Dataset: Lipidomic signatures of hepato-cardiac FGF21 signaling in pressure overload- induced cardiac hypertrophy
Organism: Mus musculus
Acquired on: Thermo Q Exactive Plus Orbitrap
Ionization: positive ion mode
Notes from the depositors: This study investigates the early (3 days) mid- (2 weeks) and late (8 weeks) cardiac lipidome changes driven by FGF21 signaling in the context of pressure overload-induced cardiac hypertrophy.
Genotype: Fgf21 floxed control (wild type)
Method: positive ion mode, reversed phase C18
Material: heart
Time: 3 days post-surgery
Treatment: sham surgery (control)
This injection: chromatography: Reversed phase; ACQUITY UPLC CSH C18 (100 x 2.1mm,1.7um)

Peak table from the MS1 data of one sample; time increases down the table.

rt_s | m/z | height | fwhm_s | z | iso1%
910 | 934.8424 | 5.6e5 | 15 | 1 | 67
910 | 1088.8607 | 4.9e5 | 15 | - | -
910 | 904.7379 | 3.6e5 | 15 | 1 | 78
910 | 894.8079 | 2.4e5 | 23 | 1 | 50
910 | 920.8267 | 2.1e5 | 34 | - | -
910 | 963.8769 | 2.0e5 | 27 | - | -
910 | 828.7065 | 1.9e5 | 11 | - | -
910 | 318.1905 | 1.7e5 | 114 | - | -
913 | 1474.9754 | 1.5e6 | 13 | - | -
913 | 954.7531 | 1.3e6 | 6 | - | -
913 | 959.7826 | 8.7e5 | 8 | - | -
913 | 930.7538 | 5.9e5 | 17 | - | -
913 | 339.2883 | 5.3e5 | 11 | - | -
913 | 882.7539 | 4.3e5 | 25 | - | -
913 | 385.2727 | 3.3e5 | 11 | - | -
913 | 614.4826 | 1.2e5 | 17 | - | -
913 | 274.1640 | 1.2e5 | 21 | - | -
913 | 432.2370 | 1.1e5 | 28 | - | -
913 | 416.2137 | 1.1e5 | 15 | - | -
915 | 1002.8461 | 1.6e6 | 15 | - | -
915 | 843.7104 | 1.5e6 | 11 | - | -
915 | 926.8164 | 1.3e6 | 8 | 1 | 61
915 | 854.7225 | 1.3e6 | 8 | 1 | 62
915 | 1050.8442 | 1.1e6 | 13 | - | -
915 | 1009.7960 | 1.1e6 | 15 | - | -
915 | 867.7060 | 6.0e5 | 17 | - | -
915 | 883.7527 | 5.8e5 | 8 | - | -
917 | 976.8306 | 1.5e6 | 21 | - | -
917 | 909.7706 | 9.0e5 | 15 | - | -
917 | 778.6912 | 8.8e5 | 8 | 1 | 45
917 | 911.7651 | 6.4e5 | 10 | - | -
917 | 636.5563 | 2.1e5 | 18 | - | -
919 | 950.8158 | 1.7e6 | 10 | 1 | 64
919 | 804.7071 | 8.5e5 | 14 | 1 | 61
919 | 1020.7725 | 5.6e5 | 15 | - | -
921 | 830.7228 | 1.0e6 | 12 | 1 | 63
921 | 958.7851 | 1.0e6 | 29 | - | -
921 | 1200.8925 | 4.0e5 | 8 | - | -
923 | 1064.8621 | 1.5e6 | 8 | 1 | 84
923 | 708.5264 | 1.4e6 | 6 | - | -
923 | 1078.8782 | 1.3e6 | 6 | - | -
923 | 1046.8123 | 1.3e6 | 21 | 1 | 99
923 | 956.7680 | 8.6e5 | 14 | 1 | 83
923 | 1484.0375 | 5.7e5 | 17 | 1 | 41
923 | 615.5340 | 4.9e5 | 14 | - | -
923 | 460.3263 | 1.8e5 | 102 | - | -
923 | 390.2479 | 1.8e5 | 136 | - | -
925 | 850.7861 | 1.9e6 | 10 | - | -
925 | 868.7217 | 1.3e6 | 19 | - | -
925 | 965.8126 | 1.2e6 | 12 | - | -
925 | 399.2518 | 9.2e5 | 6 | - | -
925 | 1420.0066 | 3.0e5 | 10 | - | -
925 | 344.2421 | 1.8e5 | 25 | - | -
927 | 1427.9919 | 1.9e6 | 8 | 1 | 92
927 | 848.7707 | 1.1e6 | 10 | - | -
927 | 576.5060 | 9.6e5 | 8 | - | -
927 | 1030.8467 | 3.7e5 | 12 | - | -
927 | 503.3189 | 2.3e5 | 72 | - | -
927 | 348.2371 | 1.9e5 | 27 | - | -
929 | 874.7847 | 1.6e6 | 16 | - | -
929 | 603.5344 | 1.2e6 | 12 | 1 | 57
929 | 573.4870 | 9.5e5 | 12 | 1 | 51
929 | 547.4716 | 9.0e5 | 14 | - | -
929 | 833.7345 | 6.3e5 | 18 | - | -
929 | 875.7686 | 1.2e5 | 8 | - | -
931 | 885.7653 | 1.5e6 | 8 | - | -
931 | 1023.8189 | 1.5e6 | 16 | - | -
931 | 1055.8820 | 1.3e6 | 16 | - | -
931 | 1067.8820 | 9.9e5 | 6 | - | -
931 | 849.6944 | 7.6e5 | 6 | - | -
931 | 959.7888 | 7.2e5 | 8 | - | -
931 | 916.7976 | 6.8e5 | 12 | 1 | 60
931 | 975.7379 | 4.6e5 | 10 | - | -
931 | 360.2371 | 3.0e5 | 29 | - | -
931 | 478.3883 | 1.9e5 | 37 | - | -
931 | 460.2896 | 1.4e5 | 14 | - | -
933 | 941.8099 | 1.4e6 | 8 | 1 | 78
933 | 875.7097 | 1.4e6 | 8 | 1 | 65
933 | 982.7850 | 1.3e6 | 6 | - | -
933 | 869.7227 | 1.1e6 | 23 | - | -
933 | 500.3707 | 1.4e5 | 163 | - | -
935 | 994.8417 | 2.0e6 | 6 | 1 | 64
935 | 879.7433 | 1.8e6 | 6 | 1 | 79
935 | 983.8711 | 1.4e6 | 6 | - | -
935 | 952.8045 | 9.3e5 | 18 | 1 | 80
935 | 982.8423 | 8.7e5 | 8 | - | -
935 | 780.7068 | 7.1e5 | 10 | 1 | 56
935 | 754.6915 | 3.3e5 | 10 | - | -
935 | 490.3366 | 2.5e5 | 46 | - | -
935 | 448.2899 | 2.0e5 | 121 | - | -
935 | 430.2791 | 1.7e5 | 10 | - | -
935 | 196.1327 | 1.6e5 | 18 | - | -
935 | 208.1328 | 1.5e5 | 18 | - | -
935 | 432.2584 | 1.5e5 | 12 | - | -
937 | 988.8077 | 1.5e6 | 6 | - | -
937 | 186.0578 | 1.2e6 | 138 | - | -
937 | 1056.8347 | 5.1e5 | 10 | - | -
937 | 283.1743 | 1.7e5 | 57 | - | -
937 | 464.3211 | 1.6e5 | 14 | - | -
939 | 1042.8785 | 1.5e6 | 8 | 1 | 69
939 | 1228.9231 | 5.0e5 | 8 | - | -
939 | 977.7559 | 4.0e5 | 12 | - | -
939 | 394.2790 | 1.9e5 | 14 | - | -
939 | 444.2947 | 1.6e5 | 20 | - | -
939 | 448.3260 | 1.5e5 | 10 | - | -
941 | 1447.0352 | 1.5e6 | 8 | 1 | 84
941 | 1474.0533 | 1.3e6 | 8 | 1 | 48
941 | 1056.8948 | 1.2e6 | 10 | 1 | 78
941 | 1430.0078 | 1.1e6 | 8 | 1 | 85
941 | 1457.0261 | 1.0e6 | 10 | - | -
941 | 604.5379 | 8.0e5 | 10 | - | -
941 | 984.7989 | 7.6e5 | 12 | - | -
941 | 502.3153 | 5.9e5 | 47 | - | -
941 | 1421.0193 | 5.8e5 | 8 | - | -
941 | 432.2947 | 2.9e5 | 45 | - | -
941 | 476.3210 | 2.8e5 | 47 | - | -
941 | 462.3051 | 2.7e5 | 31 | - | -
941 | 450.3052 | 1.9e5 | 29 | - | -
941 | 420.2947 | 1.9e5 | 14 | - | -
941 | 228.2318 | 1.8e5 | 409 | - | -
941 | 434.3107 | 1.7e5 | 99 | - | -
941 | 496.4200 | 1.4e5 | 12 | - | -
943 | 629.5501 | 1.5e6 | 10 | - | -
943 | 964.8076 | 1.4e6 | 16 | - | -
943 | 1483.0413 | 7.7e5 | 12 | 1 | 46
943 | 1068.8912 | 4.6e5 | 30 | - | -
943 | 1032.8623 | 3.6e5 | 16 | - | -
943 | 1082.9060 | 3.4e5 | 20 | - | -
943 | 211.1931 | 2.8e5 | 10 | - | -
943 | 179.1063 | 1.5e5 | 117 | - | -
943 | 788.6164 | 1.5e5 | 10 | - | -
943 | 474.3421 | 1.4e5 | 12 | - | -
945 | 810.7541 | 1.7e6 | 12 | - | -
945 | 934.7608 | 7.5e5 | 8 | - | -
945 | 313.2728 | 1.8e5 | 14 | - | -
945 | 222.1483 | 1.7e5 | 26 | - | -
945 | 246.2421 | 1.6e5 | 22 | - | -
947 | 960.8003 | 1.8e6 | 8 | - | -
947 | 877.8043 | 1.8e6 | 6 | - | -
947 | 905.8122 | 1.2e6 | 8 | - | -
947 | 468.3889 | 2.0e5 | 98 | - | -
947 | 565.5663 | 1.7e5 | 20 | - | -
947 | 492.3158 | 1.6e5 | 36 | - | -
949 | 829.7281 | 1.6e6 | 8 | - | -
949 | 274.2732 | 1.2e6 | 110 | - | -
949 | 396.3315 | 3.7e5 | 213 | - | -
949 | 158.1538 | 3.4e5 | 208 | - | -
949 | 318.1903 | 3.2e5 | 61 | - | -
949 | 362.2163 | 2.7e5 | 52 | - | -
949 | 195.1223 | 2.6e5 | 71 | - | -
949 | 388.2532 | 2.4e5 | 24 | - | -
949 | 366.2477 | 2.2e5 | 30 | - | -
949 | 358.3670 | 2.1e5 | 98 | - | -
949 | 388.2319 | 2.1e5 | 18 | - | -
949 | 416.2639 | 2.0e5 | 201 | - | -
951 | 996.8577 | 1.9e6 | 6 | 1 | 82
951 | 939.7889 | 1.6e6 | 12 | - | -
951 | 651.5349 | 6.7e5 | 14 | - | -
951 | 415.2111 | 5.5e5 | 251 | - | -
951 | 537.5347 | 3.8e5 | 14 | - | -
951 | 438.3781 | 3.8e5 | 78 | - | -
951 | 228.1044 | 3.5e5 | 12 | - | -
951 | 302.3045 | 3.3e5 | 30 | - | -
951 | 474.2848 | 2.9e5 | 199 | - | -
951 | 458.3468 | 2.3e5 | 20 | - | -
951 | 290.1590 | 1.9e5 | 8 | - | -
951 | 506.3316 | 1.6e5 | 32 | - | -
953 | 551.5030 | 8.4e5 | 12 | - | -
953 | 910.7607 | 5.2e5 | 12 | 1 | 77
953 | 300.1437 | 3.0e5 | 16 | - | -
953 | 334.2214 | 1.4e5 | 12 | - | -
953 | 180.1014 | 1.3e5 | 10 | - | -
955 | 782.7232 | 1.5e6 | 8 | 1 | 57
955 | 979.7703 | 9.8e5 | 12 | 1 | 75
955 | 1406.0065 | 3.5e5 | 12 | - | -
955 | 390.2477 | 2.4e5 | 8 | - | -
955 | 392.2635 | 1.8e5 | 30 | - | -
955 | 178.1222 | 1.6e5 | 28 | - | -
955 | 458.3104 | 1.3e5 | 10 | - | -
957 | 360.2381 | 3.3e5 | 182 | - | -
957 | 404.2639 | 3.2e5 | 209 | - | -
957 | 474.3054 | 1.7e5 | 8 | - | -
959 | 928.8105 | 1.2e6 | 8 | - | -
959 | 967.8248 | 1.0e6 | 16 | - | -
959 | 1000.8022 | 5.3e5 | 18 | 1 | 63
959 | 462.3053 | 2.7e5 | 8 | - | -
959 | 464.3211 | 1.8e5 | 8 | - | -
959 | 394.2791 | 1.8e5 | 8 | - | -
959 | 404.2998 | 1.4e5 | 10 | - | -
959 | 436.2895 | 1.3e5 | 14 | - | -
961 | 955.7706 | 1.8e6 | 18 | 1 | 66
961 | 936.7751 | 7.2e5 | 16 | 1 | 61
961 | 981.7859 | 6.8e5 | 18 | - | -
961 | 1009.8705 | 4.2e5 | 8 | - | -
961 | 1052.8614 | 3.3e5 | 22 | - | -
961 | 448.2902 | 2.6e5 | 184 | - | -
961 | 176.1277 | 1.6e5 | 14 | - | -
961 | 631.5661 | 1.3e5 | 8 | - | -
963 | 839.7861 | 1.4e6 | 14 | - | -
963 | 988.8303 | 4.8e5 | 14 | - | -
963 | 962.7906 | 3.2e5 | 10 | - | -
963 | 434.2741 | 2.9e5 | 103 | - | -
963 | 376.2324 | 2.3e5 | 238 | - | -
963 | 163.0749 | 2.3e5 | 16 | - | -
963 | 352.3048 | 2.1e5 | 40 | - | -
963 | 334.1850 | 1.5e5 | 22 | - | -
963 | 430.3880 | 1.5e5 | 18 | - | -
965 | 932.8369 | 1.5e6 | 6 | 1 | 83
965 | 473.2637 | 4.4e5 | 12 | - | -
965 | 346.2218 | 2.5e5 | 244 | - | -
965 | 258.2787 | 2.4e5 | 222 | - | -
965 | 542.5652 | 1.9e5 | 24 | - | -
965 | 374.2165 | 1.3e5 | 14 | - | -
967 | 883.7735 | 1.9e6 | 10 | - | -
967 | 313.2727 | 5.0e5 | 10 | - | -
967 | 246.2421 | 2.1e5 | 12 | - | -
967 | 168.1016 | 1.6e5 | 24 | - | -
967 | 432.2374 | 1.6e5 | 41 | - | -
967 | 430.2797 | 1.6e5 | 184 | - | -
969 | 998.8725 | 1.7e6 | 6 | - | -
969 | 167.1177 | 4.6e5 | 224 | - | -
969 | 275.2766 | 2.8e5 | 65 | - | -
969 | 422.2741 | 2.2e5 | 44 | - | -
969 | 444.2953 | 2.0e5 | 186 | - | -
971 | 1046.9090 | 9.4e5 | 6 | 1 | 67
971 | 1060.9250 | 6.8e5 | 6 | 1 | 79
971 | 863.7698 | 5.6e5 | 14 | - | -
971 | 634.5405 | 1.3e5 | 8 | - | -
975 | 1028.8627 | 1.7e6 | 8 | 1 | 70
975 | 867.7415 | 1.3e6 | 6 | - | -
975 | 930.8255 | 1.2e6 | 10 | 1 | 56
975 | 957.7860 | 1.2e6 | 8 | 1 | 69
975 | 1048.9257 | 1.1e6 | 21 | 1 | 76
975 | 983.8031 | 6.5e5 | 16 | 1 | 80
975 | 406.2795 | 3.8e5 | 203 | - | -
975 | 374.2532 | 3.2e5 | 211 | - | -
975 | 462.3059 | 2.9e5 | 169 | - | -
975 | 476.3216 | 2.4e5 | 167 | - | -
975 | 394.2795 | 2.4e5 | 166 | - | -
975 | 722.5272 | 2.0e5 | 8 | - | -
975 | 1449.9778 | 1.7e5 | 31 | 1 | 125
975 | 624.6405 | 1.7e5 | 167 | - | -
975 | 648.5065 | 1.2e5 | 18 | - | -
977 | 978.8214 | 1.5e6 | 12 | 1 | 73
977 | 858.7914 | 1.1e6 | 16 | 1 | 61
977 | 1055.8819 | 3.5e5 | 8 | - | -
977 | 1054.8780 | 3.2e5 | 14 | - | -
977 | 931.7451 | 1.9e5 | 10 | - | -
977 | 394.3523 | 1.2e5 | 167 | - | -
980 | 990.8472 | 9.4e5 | 6 | 1 | 74
980 | 935.7974 | 2.5e5 | 10 | - | -
980 | 502.3736 | 1.9e5 | 169 | - | -
980 | 316.2110 | 1.0e5 | 20 | - | -
981 | 934.8523 | 1.8e6 | 8 | 1 | 68
981 | 855.7407 | 1.7e6 | 8 | - | -
981 | 859.7749 | 9.9e5 | 8 | - | -
981 | 867.8168 | 9.4e5 | 16 | - | -
981 | 549.4874 | 9.1e5 | 10 | - | -
981 | 339.2884 | 6.7e5 | 12 | - | -
981 | 313.2728 | 5.3e5 | 10 | - | -
981 | 229.2269 | 5.3e5 | 10 | - | -
981 | 228.1044 | 4.4e5 | 8 | - | -
981 | 320.2059 | 3.3e5 | 36 | - | -
981 | 909.8646 | 2.8e5 | 18 | - | -
981 | 330.3358 | 2.7e5 | 16 | - | -
981 | 378.2477 | 2.5e5 | 71 | - | -
981 | 183.1015 | 2.4e5 | 190 | - | -
981 | 420.2585 | 2.2e5 | 62 | - | -
981 | 290.1594 | 2.2e5 | 160 | - | -
981 | 364.2320 | 2.2e5 | 52 | - | -
983 | 986.8828 | 1.9e6 | 8 | 1 | 61
983 | 605.5505 | 1.6e6 | 8 | - | -
983 | 1000.8886 | 1.3e6 | 8 | 1 | 97
983 | 885.7903 | 1.0e6 | 8 | - | -
983 | 943.8184 | 5.9e5 | 10 | - | -
983 | 923.7440 | 4.6e5 | 8 | - | -
983 | 239.1483 | 3.4e5 | 88 | - | -
983 | 332.2059 | 3.0e5 | 40 | - | -
983 | 228.1955 | 1.9e5 | 171 | - | -
983 | 432.2586 | 1.7e5 | 54 | - | -
983 | 458.3475 | 1.5e5 | 113 | - | -
983 | 227.1751 | 1.5e5 | 165 | - | -
983 | 1472.0365 | 1.5e5 | 12 | - | -
983 | 195.1379 | 1.4e5 | 164 | - | -
983 | 272.1852 | 1.3e5 | 161 | - | -
985 | 884.8052 | 1.9e6 | 10 | 1 | 59
985 | 1012.9249 | 1.9e6 | 10 | 1 | 75
985 | 910.8181 | 1.6e6 | 14 | 1 | 71
985 | 1024.9245 | 1.3e6 | 23 | 1 | 55
985 | 933.7866 | 8.2e5 | 10 | 1 | 61
985 | 1004.8368 | 6.5e5 | 12 | 1 | 51
985 | 970.8537 | 5.7e5 | 12 | - | -
985 | 959.8002 | 4.1e5 | 23 | - | -
985 | 1012.8957 | 2.6e5 | 12 | - | -
985 | 1010.8226 | 2.3e5 | 12 | - | -
987 | 995.8813 | 1.4e6 | 8 | - | -
987 | 1062.9408 | 9.0e5 | 21 | - | -
987 | 1038.9388 | 6.8e5 | 29 | - | -
987 | 1074.9412 | 3.5e5 | 29 | 1 | 89
987 | 1088.9574 | 2.7e5 | 9 | - | -
990 | 838.7862 | 1.7e6 | 11 | 1 | 60
990 | 1012.8673 | 7.5e5 | 11 | - | -
990 | 1064.9572 | 4.0e5 | 21 | - | -
990 | 1056.8946 | 3.1e5 | 15 | - | -
990 | 420.2952 | 2.4e5 | 185 | - | -
992 | 968.8634 | 1.6e6 | 9 | - | -
992 | 1050.9408 | 5.9e5 | 11 | - | -
994 | 992.8631 | 1.2e6 | 6 | - | -
996 | 911.8248 | 2.0e6 | 6 | - | -
996 | 936.8087 | 1.2e6 | 15 | 1 | 54
996 | 1018.8792 | 6.1e5 | 11 | - | -
996 | 565.5551 | 4.7e5 | 8 | - | -
996 | 450.3066 | 2.4e5 | 181 | - | -
996 | 520.3480 | 1.8e5 | 153 | - | -
996 | 464.3221 | 1.7e5 | 153 | - | -
996 | 472.3269 | 1.3e5 | 152 | - | -
996 | 534.3635 | 1.3e5 | 152 | - | -
996 | 272.2580 | 1.2e5 | 153 | - | -
996 | 508.3477 | 1.1e5 | 21 | - | -
996 | 492.3530 | 1.1e5 | 149 | - | -
996 | 181.1221 | 9.4e4 | 148 | - | -
998 | 909.7870 | 1.8e6 | 8 | 1 | 86
998 | 883.7717 | 1.8e6 | 8 | 1 | 64
998 | 1026.9413 | 1.5e6 | 11 | 1 | 79
998 | 894.8451 | 1.3e6 | 15 | 1 | 76
998 | 551.5028 | 6.9e5 | 8 | - | -
998 | 937.8959 | 5.1e5 | 8 | - | -
998 | 390.2482 | 2.4e5 | 169 | - | -
998 | 318.3150 | 2.2e5 | 233 | - | -
998 | 422.2745 | 2.1e5 | 31 | - | -
998 | 366.2480 | 1.9e5 | 152 | - | -
998 | 341.3043 | 1.8e5 | 170 | - | -
998 | 274.1643 | 1.7e5 | 28 | - | -
998 | 176.1390 | 1.6e5 | 25 | - | -
998 | 468.3894 | 1.5e5 | 170 | - | -
998 | 478.3372 | 1.4e5 | 48 | - | -
998 | 504.3160 | 1.3e5 | 151 | - | -
998 | 169.1334 | 1.3e5 | 153 | - | -
998 | 430.3888 | 1.2e5 | 151 | - | -
998 | 576.3741 | 1.2e5 | 17 | - | -
1000 | 938.8496 | 1.7e6 | 15 | 1 | 66
1000 | 1052.9558 | 5.6e5 | 13 | 1 | 86
1000 | 961.8174 | 3.8e5 | 11 | - | -
1000 | 987.8323 | 2.3e5 | 13 | - | -
1000 | 458.4202 | 8.7e4 | 144 | - | -
1002 | 1032.8945 | 1.6e6 | 8 | 1 | 80
1002 | 912.8359 | 9.6e5 | 13 | 1 | 60
1002 | 1040.9564 | 8.8e5 | 13 | 1 | 78
1002 | 1076.9566 | 5.0e5 | 21 | 1 | 75
1002 | 1066.9715 | 3.1e5 | 19 | - | -
1002 | 1058.9098 | 1.9e5 | 17 | 1 | 94
1002 | 1153.0107 | 1.4e5 | 11 | - | -
1004 | 866.8176 | 5.4e5 | 9 | - | -
1004 | 1051.9453 | 3.8e5 | 9 | - | -
1004 | 1065.9611 | 2.0e5 | 13 | - | -
1007 | 862.8223 | 1.9e6 | 9 | - | -
1007 | 970.8793 | 1.5e6 | 9 | 1 | 68
1009 | 914.8535 | 1.5e6 | 9 | 1 | 65
1009 | 1060.9603 | 3.1e5 | 7 | - | -
1011 | 964.8417 | 7.2e5 | 14 | 1 | 45
1011 | 1008.9298 | 5.1e5 | 15 | - | -
1011 | 1034.9453 | 4.5e5 | 13 | 1 | 67
1011 | 374.2895 | 8.8e4 | 148 | - | -
1013 | 1028.9565 | 1.9e6 | 8 | 1 | 68
1013 | 1042.9727 | 1.6e6 | 8 | 1 | 72
1013 | 605.5500 | 1.4e6 | 12 | - | -
1013 | 1026.9421 | 1.4e6 | 9 | 1 | 70
1013 | 1054.9728 | 1.1e6 | 9 | 1 | 76
1013 | 1068.9883 | 8.8e5 | 15 | 1 | 65
1013 | 922.8795 | 7.1e5 | 10 | - | -
1013 | 989.8500 | 3.4e5 | 7 | - | -
1015 | 1010.9100 | 8.0e5 | 9 | 1 | 83
1015 | 1018.9126 | 4.9e5 | 9 | - | -
1015 | 1060.9264 | 3.0e5 | 9 | 1 | 83
1015 | 1129.0109 | 2.6e5 | 7 | 1 | 72
1015 | 1155.0264 | 2.6e5 | 7 | 1 | 74
1015 | 1199.0891 | 1.1e5 | 15 | - | -
1015 | 1095.0041 | 1.1e5 | 10 | - | -
1016 | 940.8676 | 1.3e6 | 17 | 1 | 62
1016 | 1034.9109 | 9.0e5 | 8 | 1 | 71
1016 | 982.9152 | 3.7e5 | 15 | 1 | 83
1016 | 1024.9616 | 2.2e5 | 15 | - | -
1016 | 1119.0040 | 1.6e5 | 13 | - | -
1016 | 1104.9881 | 1.5e5 | 17 | 1 | 78
1018 | 832.8118 | 3.2e5 | 5 | - | -
1018 | 1079.9765 | 1.8e5 | 19 | 1 | 89
1019 | 946.8796 | 1.4e6 | 7 | 1 | 66
1019 | 998.9106 | 4.6e5 | 9 | - | -
1020 | 972.8951 | 1.5e6 | 7 | 1 | 70
1020 | 920.8640 | 1.3e6 | 7 | 1 | 60
1020 | 942.8845 | 1.3e6 | 8 | 1 | 62
1020 | 984.9313 | 4.2e5 | 6 | 1 | 71
1020 | 1026.9780 | 2.3e5 | 7 | 1 | 82
1022 | 890.8532 | 1.6e6 | 6 | 1 | 62
1022 | 968.8990 | 1.1e6 | 6 | 1 | 65
1022 | 1018.9153 | 1.0e6 | 5 | 1 | 73
1022 | 958.9160 | 8.1e5 | 6 | - | -
1022 | 1000.9623 | 4.2e5 | 6 | - | -
1022 | 1010.9446 | 3.6e5 | 20 | 1 | 73
1022 | 619.6022 | 3.5e5 | 4 | - | -
